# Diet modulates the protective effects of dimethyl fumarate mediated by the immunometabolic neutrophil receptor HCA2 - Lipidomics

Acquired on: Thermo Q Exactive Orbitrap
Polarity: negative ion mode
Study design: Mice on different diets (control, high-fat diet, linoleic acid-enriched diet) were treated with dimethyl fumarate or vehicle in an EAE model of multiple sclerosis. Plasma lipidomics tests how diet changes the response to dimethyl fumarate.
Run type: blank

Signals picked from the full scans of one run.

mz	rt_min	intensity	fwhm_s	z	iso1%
704.896	31.58	2.0e4	24	-	-
439.889	31.58	1.9e4	25	-	-
818.553	31.60	2.3e4	48	-	-
662.382	31.60	2.2e4	15	-	-
744.493	31.60	2.1e4	15	-	-
938.708	31.60	1.9e4	27	-	-
1334.143	31.60	1.8e4	9	-	-
910.772	31.62	3.3e4	238	-	-
1082.811	31.62	2.7e4	51	-	-
1540.720	31.62	2.2e4	47	-	-
760.779	31.62	2.0e4	39	-	-
1305.112	31.64	2.6e4	23	-	-
393.172	31.64	2.0e4	74	-	-
997.326	31.64	1.9e4	15	-	-
634.888	31.67	2.9e4	16	-	-
1038.816	31.67	2.2e4	38	-	-
650.776	31.67	2.1e4	9	-	-
1182.721	31.67	2.0e4	14	-	-
840.791	31.67	1.9e4	22	-	-
1098.864	31.71	2.5e4	16	-	-
828.848	31.71	2.4e4	13	-	-
1218.781	31.71	2.3e4	14	-	-
479.803	31.71	2.1e4	50	-	-
895.339	31.71	1.9e4	11	-	-
682.857	31.71	1.8e4	14	-	-
594.882	31.73	2.4e4	162	-	-
1032.811	31.76	2.7e4	11	-	-
1361.171	31.76	2.4e4	14	-	-
787.847	31.76	2.2e4	52	-	-
704.816	31.76	2.2e4	46	-	-
992.775	31.76	2.0e4	14	-	-
1239.020	31.76	2.0e4	15	-	-
872.804	31.78	2.3e4	13	-	-
991.810	31.78	2.1e4	18	-	-
603.895	31.78	1.8e4	17	-	-
1286.769	31.78	1.8e4	11	-	-
987.068	31.80	2.2e4	55	-	-
636.760	31.80	1.9e4	21	-	-
876.868	31.80	1.9e4	11	-	-
674.885	31.80	1.8e4	25	-	-
1139.808	31.83	2.2e4	20	-	-
633.788	31.83	1.9e4	7	-	-
971.831	31.85	3.0e4	27	-	-
964.824	31.85	2.8e4	16	-	-
1337.757	31.85	2.7e4	16	-	-
821.841	31.85	2.1e4	42	-	-
1408.734	31.85	1.8e4	12	-	-
1030.819	31.87	2.4e4	30	-	-
938.708	31.87	2.2e4	8	-	-
636.828	31.87	2.2e4	31	-	-
1432.779	31.87	2.1e4	22	-	-
669.368	31.87	2.1e4	33	-	-
579.873	31.87	2.0e4	34	-	-
818.833	31.89	2.9e4	28	-	-
1269.771	31.89	2.8e4	78	-	-
1251.054	31.89	1.9e4	10	-	-
731.835	31.89	1.8e4	11	-	-
1105.811	31.91	2.1e4	10	-	-
1334.144	31.91	2.1e4	15	-	-
1037.826	31.94	3.5e4	44	-	-
976.847	31.94	3.4e4	48	-	-
1554.737	31.94	2.5e4	32	-	-
1364.791	31.94	2.5e4	34	-	-
740.894	31.94	2.0e4	24	-	-
770.092	31.94	1.8e4	9	-	-
760.862	31.96	2.8e4	13	-	-
719.860	31.98	2.7e4	29	-	-
1044.835	31.98	2.2e4	31	-	-
1055.784	31.98	1.9e4	12	-	-
944.856	31.98	1.8e4	8	-	-
682.858	32.00	2.2e4	13	-	-
1306.114	32.00	2.1e4	19	-	-
848.866	32.00	2.0e4	20	-	-
808.881	32.00	1.9e4	17	-	-
742.874	32.02	2.0e4	66	-	-
1362.179	32.05	2.4e4	35	-	-
582.788	32.05	2.3e4	33	-	-
1283.789	32.07	3.1e4	16	-	-
1265.983	32.07	2.6e4	106	-	-
566.901	32.09	2.7e4	10	-	-
651.367	32.09	1.9e4	12	-	-
924.787	32.09	1.9e4	10	-	-
673.744	32.11	3.2e4	74	-	-
565.800	32.11	3.1e4	27	-	-
469.781	32.11	2.7e4	56	-	-
656.716	32.11	2.5e4	8	-	-
840.635	32.11	2.5e4	22	-	-
528.816	32.11	2.4e4	62	-	-
719.483	32.11	2.3e4	47	-	-
720.825	32.11	1.8e4	16	-	-
793.839	32.14	3.1e4	53	-	-
755.747	32.14	2.6e4	107	-	-
380.885	32.14	2.4e4	10	-	-
788.812	32.14	2.3e4	53	-	-
707.823	32.14	2.1e4	32	-	-
891.724	32.14	1.9e4	30	-	-
497.813	32.16	2.1e4	7	-	-
265.148	32.16	2.0e4	20	-	-
1109.897	32.16	2.0e4	83	-	-
603.895	32.16	2.0e4	20	-	-
